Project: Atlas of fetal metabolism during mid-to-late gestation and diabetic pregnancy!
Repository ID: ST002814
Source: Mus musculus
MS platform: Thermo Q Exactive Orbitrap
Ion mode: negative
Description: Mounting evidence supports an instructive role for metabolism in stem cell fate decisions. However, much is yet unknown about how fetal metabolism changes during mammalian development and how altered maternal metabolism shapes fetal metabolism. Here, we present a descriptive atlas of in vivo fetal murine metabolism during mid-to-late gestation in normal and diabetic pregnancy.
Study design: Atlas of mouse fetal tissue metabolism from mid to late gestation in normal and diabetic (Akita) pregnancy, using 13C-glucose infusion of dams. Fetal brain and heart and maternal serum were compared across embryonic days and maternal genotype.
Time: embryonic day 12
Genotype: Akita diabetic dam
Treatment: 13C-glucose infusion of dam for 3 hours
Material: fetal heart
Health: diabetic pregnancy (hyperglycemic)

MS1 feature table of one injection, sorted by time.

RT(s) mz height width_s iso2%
1263 123.9449 2.9e4 24 -
1263 182.9983 1.1e4 24 -
1270 200.9559 1.1e5 163 -
1270 176.9404 2.5e4 163 -
1273 160.9632 2.9e4 166 -
1273 152.9253 1.4e4 152 -
1277 300.9035 2.1e4 160 -
1277 300.9153 2.1e4 166 -
1277 166.0602 1.5e4 25 -
1277 298.9391 9.9e3 149 -
1277 276.9257 9.0e3 135 -
1280 232.9483 1.7e4 146 -
1284 234.9559 1.4e4 149 -
1284 227.9145 8.9e3 77 -
1287 182.9547 5.9e4 156 -
1287 358.8365 8.6e3 104 -
1291 96.9585 1.5e4 234 -
1291 294.9225 1.1e4 136 -
1294 182.9909 6.3e4 21 -
1294 192.9181 2.0e4 149 -
1294 208.9522 1.8e4 156 -
1294 274.9243 8.6e3 139 -
1298 120.9707 1.5e5 266 -
1298 182.9371 5.0e4 21 -
1298 183.0280 3.6e4 24 -
1298 184.9892 1.8e4 24 -
1298 258.9468 1.6e4 152 -
1298 258.8904 1.3e4 149 -
1298 166.0778 1.1e4 31 -
1298 255.9175 1.1e4 152 -
1298 247.9107 1.0e4 80 -
1301 194.9510 1.2e5 170 -
1301 234.9436 4.2e4 159 -
1301 296.8812 2.3e4 177 -
1301 276.9003 1.3e4 179 -
1304 166.0601 1.5e4 31 -
1308 196.9398 1.1e4 142 -
1312 78.9575 2.0e4 207 -
1315 212.9492 1.4e4 146 -
1318 183.0305 2.5e4 17 -
1318 192.9744 2.1e4 156 -
1318 234.9315 2.1e4 156 -
1318 173.9685 9.8e3 152 -
1318 231.9139 9.8e3 146 -
1322 134.9839 8.9e4 160 -
1325 254.9302 2.1e4 146 -
1325 142.9615 1.5e4 156 -
1325 268.9190 1.4e4 142 -
1325 118.0074 1.3e4 260 -
1325 171.1205 9.6e3 290 -
1329 134.9595 4.9e4 177 -
1329 154.9581 4.2e4 176 -
1329 154.9706 4.0e4 153 -
1332 288.0692 2.8e4 180 -
1332 182.8950 2.1e4 69 -
1332 190.9174 1.8e4 142 -
1332 354.0406 1.7e4 166 -
1332 156.9472 1.6e4 146 -
1332 138.9812 1.2e4 194 -
1332 234.9248 9.7e3 132 -
1332 120.9949 9.2e3 166 -
1336 168.9596 5.4e4 152 -
1336 152.9819 2.7e4 152 -
1336 306.0798 1.0e4 142 -
1336 212.9739 9.8e3 139 -
1339 172.9688 1.7e5 180 -
1339 194.9631 2.5e4 149 -
1339 198.9481 1.1e4 173 -
1339 366.0457 9.8e3 176 -
1346 143.9139 1.9e4 130 -
1346 252.9424 1.6e4 162 -
1346 182.9817 1.4e4 38 -
1346 198.9162 1.3e4 138 -
1346 251.9460 1.3e4 186 -
1346 292.9152 1.1e4 156 -
1346 133.0167 1.0e4 167 -
1350 114.9500 4.9e4 180 -
1350 117.9270 4.5e4 51 -
1350 183.0301 2.9e4 37 -
1350 114.9325 2.1e4 51 -
1350 118.9253 1.3e4 96 -
1350 240.8694 1.1e4 118 -
1350 238.8689 8.8e3 31 -
1353 74.9922 5.3e4 184 -
1353 158.9744 2.2e4 160 -
1353 240.0212 1.8e4 124 -
1353 112.9344 1.2e4 170 -
1353 388.0279 1.1e4 176 -
1353 75.9930 9.8e3 156 -
1356 156.9415 2.4e5 160 -
1356 90.9698 2.3e5 177 -
1356 140.9640 1.1e5 160 -
1356 176.9344 5.9e4 159 -
1356 268.0701 3.4e4 142 -
1356 148.9602 3.1e4 128 -
1356 280.9043 2.8e4 146 -
1356 256.8895 2.4e4 139 -
1356 284.0474 1.7e4 131 -
1356 214.9324 1.6e4 142 -
1356 132.9827 1.6e4 104 -
1356 165.9417 1.4e4 160 -
1356 245.9764 1.2e4 227 -
1356 76.9898 8.6e3 160 -
1360 222.9137 1.4e5 159 -
1360 180.9566 8.4e4 163 -
1360 246.9287 5.5e4 163 -
1360 262.9069 3.7e4 149 -
1360 305.9929 3.3e4 138 -
1360 328.8773 3.3e4 166 -
1360 125.0340 3.3e4 111 -
1360 243.9793 3.1e4 371 -
1360 188.9530 2.2e4 118 -
1360 306.8960 2.1e4 163 -
1360 166.0601 2.1e4 45 -
1360 312.9005 1.8e4 163 -
1360 290.0159 1.8e4 128 -
1360 371.9639 1.5e4 138 -
1360 99.0184 1.4e4 103 -
1360 92.0238 1.4e4 114 -
1360 322.8607 1.3e4 139 -
1360 266.0372 1.3e4 138 -
1360 346.8755 1.3e4 31 -
1360 411.9564 1.3e4 37 -
1360 330.0077 1.1e4 135 -
1360 350.0187 1.0e4 142 -
1360 172.9751 1.0e4 139 -
1360 415.9899 1.0e4 149 -
1360 238.9473 1.0e4 132 -
1360 235.9032 9.8e3 27 -
1360 248.9264 9.6e3 152 -
1363 106.0394 1.2e5 41 -
1363 109.0391 9.0e4 65 -
1363 83.0235 5.8e4 48 -
1363 136.0500 4.8e4 45 -
1363 122.0343 3.4e4 41 -
1363 148.0500 3.2e4 45 -
1363 134.0343 3.0e4 31 -
1363 121.0390 3.0e4 214 -
1363 132.0550 2.9e4 37 -
1363 107.0234 2.4e4 45 -
1363 334.8945 2.3e4 44 -
1363 113.0340 2.3e4 117 -
1363 163.0610 2.2e4 34 -
1363 97.0391 2.0e4 89 -
1363 108.0187 2.0e4 41 -
1363 114.0181 2.0e4 148 -
1363 107.0347 1.9e4 27 -
1363 140.0449 1.9e4 45 -
1363 110.0343 1.8e4 69 -
1363 124.0500 1.8e4 58 -
1363 95.0235 1.7e4 79 -
1363 175.0607 1.7e4 34 -
1363 91.0285 1.6e4 38 -
1363 82.0283 1.6e4 82 -
1363 150.0655 1.5e4 44 -
1363 152.0448 1.4e4 66 -
1363 139.0496 1.4e4 69 -
1363 189.0765 1.4e4 24 -
1363 120.0551 1.4e4 75 -
1363 123.0184 1.4e4 48 -
1363 164.0451 1.4e4 72 -
1363 105.0442 1.3e4 62 -
1363 166.0438 1.3e4 116 -
1363 440.0049 1.2e4 142 -
1363 126.0292 1.2e4 120 -
1363 400.8646 1.2e4 55 -
1363 111.0548 1.1e4 103 -
1363 138.0657 1.1e4 87 -
1363 162.0658 1.0e4 35 -
1363 118.0395 1.0e4 180 -
1363 100.0024 9.7e3 197 -
1363 179.0549 9.3e3 239 -
1367 182.9907 7.4e4 107 -
1367 272.9209 1.6e4 186 -
1367 417.9737 1.2e4 40 -
1367 208.0412 9.1e3 55 -
1370 194.9044 1.2e5 27 -
1370 339.1982 8.9e4 20 -
1370 314.8845 4.0e4 44 -
1370 195.9044 1.9e4 23 -
1370 336.8664 1.5e4 47 -
1370 110.9984 1.4e4 13 -
1370 312.9131 1.4e4 47 -
1370 447.9939 1.3e4 183 -
1373 311.1674 2.1e5 23 5
1373 325.1827 2.0e5 23 -
1373 250.9466 1.2e5 182 -
1373 254.9180 8.5e4 176 -
1373 297.1517 8.1e4 20 -
1373 235.1201 8.0e4 20 -
1373 328.9235 7.8e4 44 -
1373 292.1908 3.9e4 20 -
1373 316.9059 2.6e4 20 -
1373 361.2585 2.3e4 20 -
1373 308.0562 2.3e4 183 -
1373 276.1956 1.8e4 17 -
1373 332.8948 1.8e4 26 -
1373 286.0121 1.6e4 169 -
1373 148.9508 1.5e4 13 -
1373 235.1326 1.5e4 13 -
1373 234.1488 1.3e4 20 -
1373 307.9940 1.1e4 68 -
1377 490.8717 1.2e5 20 -
1377 492.8688 1.0e5 20 -
1377 189.1301 8.0e4 23 -
1377 488.8747 5.6e4 20 -
1377 494.8657 4.4e4 20 -
1377 377.9812 4.0e4 40 -
1377 226.1798 3.5e4 34 -
1377 406.9005 3.5e4 33 -
1377 318.9031 3.2e4 17 -
1377 354.8769 2.9e4 30 -
1377 221.1533 2.8e4 23 -
1377 182.9951 2.7e4 92 -
1377 154.9456 2.1e4 41 -
1377 430.8686 2.0e4 13 -
1377 376.8587 1.8e4 30 -
1377 428.8718 1.7e4 13 -
1377 207.0106 1.6e4 27 -
1377 248.1644 1.5e4 20 -
1377 392.8617 1.2e4 23 -
1377 547.9528 1.1e4 20 -
1377 414.8430 1.0e4 27 -
1377 378.0436 8.9e3 26 -
1377 171.9987 8.7e3 30 -
1380 172.9564 1.8e5 37 -
1380 235.1802 1.2e5 23 -
1380 182.9558 7.6e4 107 -
1380 182.9543 7.5e4 150 -
1380 247.1804 3.1e4 20 -
1380 133.0641 2.5e4 20 -
1380 184.9510 2.4e4 155 -
1380 160.0750 2.3e4 20 -
1380 236.1644 2.1e4 20 -
1380 173.9561 2.0e4 44 -
1380 278.1861 2.0e4 13 -
1380 134.9714 1.6e4 121 -
1380 125.8985 1.5e4 20 -
1380 195.1013 1.4e4 27 -
1380 444.1967 1.2e4 55 -
1380 174.9530 1.1e4 62 -
1380 107.9325 1.1e4 30 -
1380 176.8420 1.0e4 13 -
1380 525.9701 9.6e3 41 -
1380 166.0384 9.0e3 35 -
1383 182.9368 8.2e4 31 -
1383 114.9346 7.4e4 38 -
1383 248.9720 4.3e4 17 -
1383 123.9004 4.0e4 48 -
1383 105.9343 3.4e4 37 -
1383 167.1174 2.8e4 27 -
1383 336.3256 2.3e4 20 -
1383 166.0305 2.2e4 58 -
1383 233.1897 2.1e4 17 -
1383 158.9100 2.1e4 20 -
1383 160.9099 1.8e4 31 -
1383 167.0521 1.8e4 43 -
1383 329.2866 1.7e4 27 -
1383 632.1699 1.7e4 44 -
1383 232.9234 1.2e4 45 -
1383 235.9523 1.2e4 64 -
1383 219.1382 1.1e4 258 -
1383 156.9504 1.0e4 42 -
1383 167.0807 9.5e3 13 -
1383 206.1619 8.8e3 28 -
1383 219.2103 8.8e3 41 -
1386 182.9441 2.8e4 30 -
1386 163.1111 2.2e4 17 -
1386 183.0798 1.7e4 13 -
1386 393.9548 1.2e4 73 -
1386 101.9792 1.1e4 49 -
1386 108.0201 1.1e4 21 -
1390 182.8950 3.1e4 69 -
1390 290.9010 1.8e4 67 -
1390 146.9644 1.2e4 39 -
1390 220.8857 8.7e3 13 -
1393 182.9789 3.0e4 24 -
1393 120.0438 2.7e4 35 -
1393 126.9033 1.1e4 104 -
1393 184.9761 9.3e3 13 -
1393 121.0641 8.7e3 18 -
1393 193.0966 8.7e3 13 -
1397 183.0277 5.8e4 28 -
1397 226.9246 1.3e4 111 -
1400 224.9291 2.7e4 157 -
1400 167.0520 1.7e4 21 -
1407 182.9298 4.1e4 57 -
1411 184.9365 7.3e4 139 -
1411 136.9468 3.1e4 143 -
1415 114.9346 5.8e4 101 -
1415 116.9328 3.2e4 125 -
1415 373.9798 1.1e4 168 -
1415 376.0376 9.6e3 83 -
1415 360.8866 9.5e3 47 -
1418 396.0239 4.3e4 164 -
1418 94.9688 1.1e4 174 -
1418 292.0609 8.8e3 29 -
1422 135.9259 9.5e3 122 -
1425 182.9385 3.8e4 18 -
1425 298.9122 2.8e4 206 -
1425 141.9361 1.6e4 101 -
1425 200.9104 1.2e4 104 -
1425 136.9406 1.2e4 104 -
1425 186.5165 1.1e4 137 -
1425 135.9605 9.1e3 87 -
1429 88.0469 8.8e3 147 -
1429 184.9945 8.7e3 47 -
1433 182.8976 5.5e4 36 -
1433 166.0453 2.2e4 128 -
1436 186.9320 3.0e4 129 -
1436 167.0521 2.2e4 44 -
1436 398.0191 2.1e4 108 -
1436 374.0422 1.9e4 172 -
1436 96.9832 9.5e3 152 -
1436 297.9158 9.0e3 90 -
1440 184.9890 2.2e4 22 -
1440 166.0779 2.0e4 99 -
1440 109.9403 1.3e4 132 -
1440 169.1216 1.3e4 193 -
1440 124.0057 1.2e4 125 -
1440 336.8970 1.2e4 140 -
1444 276.9307 2.4e4 158 -
1447 77.0129 1.3e4 65 -
1447 251.0306 9.1e3 51 -
1451 183.0296 4.9e4 54 -
1458 258.9198 2.8e4 158 -
1462 182.9797 3.0e4 33 -
1462 182.9444 2.1e4 33 -
1462 219.9385 1.1e4 245 -
1462 184.9770 1.0e4 25 -
1462 172.1406 9.2e3 198 -
1462 357.2995 8.9e3 80 -
1465 182.9302 3.4e4 79 -
1465 182.9389 2.3e4 25 -
1465 194.1174 8.7e3 83 -
1469 182.9468 2.6e4 51 -
1469 167.0520 2.1e4 47 -
1469 165.9957 1.7e4 72 -
1469 166.0386 1.2e4 47 -
1469 470.0066 1.0e4 161 -
1469 184.9427 8.9e3 40 -
1473 182.9543 6.9e4 86 -
1473 491.9885 9.0e3 144 -
1476 197.9562 1.8e4 130 -
1476 139.0748 8.6e3 104 -
1483 182.9271 1.8e4 82 -
1487 248.5805 1.2e4 189 -
1487 146.9857 8.8e3 136 -
1491 106.0394 7.7e4 14 -
1491 164.9823 1.3e4 171 -
1491 392.0298 1.1e4 161 -
1491 258.1124 9.2e3 205 -
1502 183.0279 6.5e4 47 -
1502 182.9383 3.6e4 14 -
1502 185.0263 2.2e4 43 -
1502 166.1093 2.2e4 43 -
1502 184.8947 1.5e4 43 -
1502 169.1215 1.4e4 61 -
1505 288.1204 1.5e4 61 -
1509 182.8954 4.6e4 72 -
1512 182.9547 7.1e4 132 -
1512 211.1075 9.3e3 115 -
1516 182.9349 9.0e4 172 -
1516 360.8864 9.0e3 103 -
1519 309.1699 1.1e4 137 -
1519 166.1111 9.4e3 28 -
1523 267.1077 9.3e3 259 -
1526 237.1331 1.2e4 35 -
1526 104.9984 9.1e3 358 -
1530 182.8968 6.0e4 57 -
1530 167.0521 2.1e4 43 -
1530 184.8923 1.8e4 57 -
1530 213.1481 9.2e3 248 -
1530 223.0271 8.8e3 185 -
1533 182.9956 3.6e4 32 -
1533 166.0817 1.1e4 18 -
1533 184.9937 1.1e4 46 -
1533 244.1178 9.5e3 18 -
1537 166.0308 2.5e4 39 -
1537 378.0437 8.9e3 68 -
1540 166.0383 1.2e4 35 -
1544 184.9427 8.6e3 56 -
1548 182.9812 2.5e4 53 -
1548 165.9957 1.7e4 39 -
1548 183.0022 9.0e3 50 -
1558 167.0521 2.3e4 35 -
1558 77.0129 1.7e4 92 -
1562 110.0595 8.6e3 56 -
1565 223.1325 8.7e3 210 -
1569 166.0645 2.0e4 330 -
1572 288.1202 9.9e3 21 -
1576 221.1168 9.8e3 191 -
1579 182.9905 8.5e4 88 -
1579 491.9883 9.6e3 56 -
1579 184.9259 8.8e3 66 -
1583 182.9378 5.6e4 21 -
1583 184.9366 3.0e4 62 -
1586 182.8976 4.5e4 28 -
1590 167.0521 2.4e4 21 -
1600 94.9914 1.9e4 48 -
